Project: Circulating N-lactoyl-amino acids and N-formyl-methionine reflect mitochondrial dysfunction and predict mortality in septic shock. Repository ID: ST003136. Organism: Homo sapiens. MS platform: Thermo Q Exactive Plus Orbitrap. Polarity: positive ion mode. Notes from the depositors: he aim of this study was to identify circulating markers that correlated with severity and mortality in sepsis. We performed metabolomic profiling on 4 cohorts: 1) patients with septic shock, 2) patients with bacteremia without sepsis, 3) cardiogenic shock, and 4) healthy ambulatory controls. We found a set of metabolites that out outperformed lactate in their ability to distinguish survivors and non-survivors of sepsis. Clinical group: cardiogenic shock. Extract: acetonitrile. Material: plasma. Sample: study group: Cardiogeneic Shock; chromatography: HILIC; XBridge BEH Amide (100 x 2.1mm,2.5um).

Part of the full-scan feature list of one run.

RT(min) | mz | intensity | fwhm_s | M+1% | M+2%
5.97 | 234.083 | 7.6e5 | 5 | - | -
5.97 | 282.044 | 6.8e5 | 10 | - | -
5.97 | 422.994 | 6.1e5 | 7 | - | -
5.97 | 398.089 | 3.5e5 | 6 | - | -
5.97 | 645.042 | 3.0e5 | 6 | - | -
5.97 | 706.933 | 2.8e5 | 20 | - | -
5.97 | 316.085 | 2.7e5 | 5 | - | -
5.97 | 186.977 | 2.2e5 | 20 | - | -
5.99 | 235.027 | 1.6e6 | 8 | - | -
5.99 | 109.060 | 1.5e6 | 6 | - | -
5.99 | 314.020 | 1.3e6 | 8 | - | -
5.99 | 399.033 | 1.0e6 | 6 | - | -
5.99 | 340.991 | 7.9e5 | 7 | - | -
5.99 | 232.017 | 7.8e5 | 7 | - | -
5.99 | 481.036 | 6.3e5 | 8 | - | -
5.99 | 563.039 | 6.1e5 | 6 | - | -
5.99 | 257.009 | 5.8e5 | 6 | - | -
5.99 | 106.050 | 5.1e5 | 7 | - | -
5.99 | 587.001 | 4.9e5 | 5 | - | -
5.99 | 396.023 | 4.6e5 | 7 | - | -
5.99 | 478.026 | 4.2e5 | 6 | - | -
5.99 | 110.071 | 3.9e5 | 9 | - | -
5.99 | 337.981 | 3.9e5 | 8 | - | -
5.99 | 292.976 | 3.4e5 | 8 | - | -
5.99 | 528.052 | 3.3e5 | 8 | - | -
5.99 | 551.952 | 2.8e5 | 20 | - | -
5.99 | 610.056 | 2.8e5 | 13 | - | -
5.99 | 560.029 | 2.8e5 | 8 | - | -
5.99 | 504.997 | 2.6e5 | 7 | - | -
5.99 | 152.021 | 2.5e5 | 6 | - | -
5.99 | 996.905 | 2.5e5 | 21 | - | -
5.99 | 105.008 | 1.9e5 | 16 | - | -
5.99 | 169.980 | 1.8e5 | 17 | - | -
5.99 | 128.937 | 1.6e5 | 22 | - | -
6.01 | 362.095 | 1.2e6 | 5 | - | -
6.01 | 241.154 | 3.9e5 | 6 | - | -
6.01 | 587.957 | 2.3e5 | 6 | - | -
6.01 | 129.003 | 2.1e5 | 18 | - | -
6.03 | 250.103 | 1.8e6 | 6 | - | -
6.03 | 239.014 | 1.8e6 | 6 | - | -
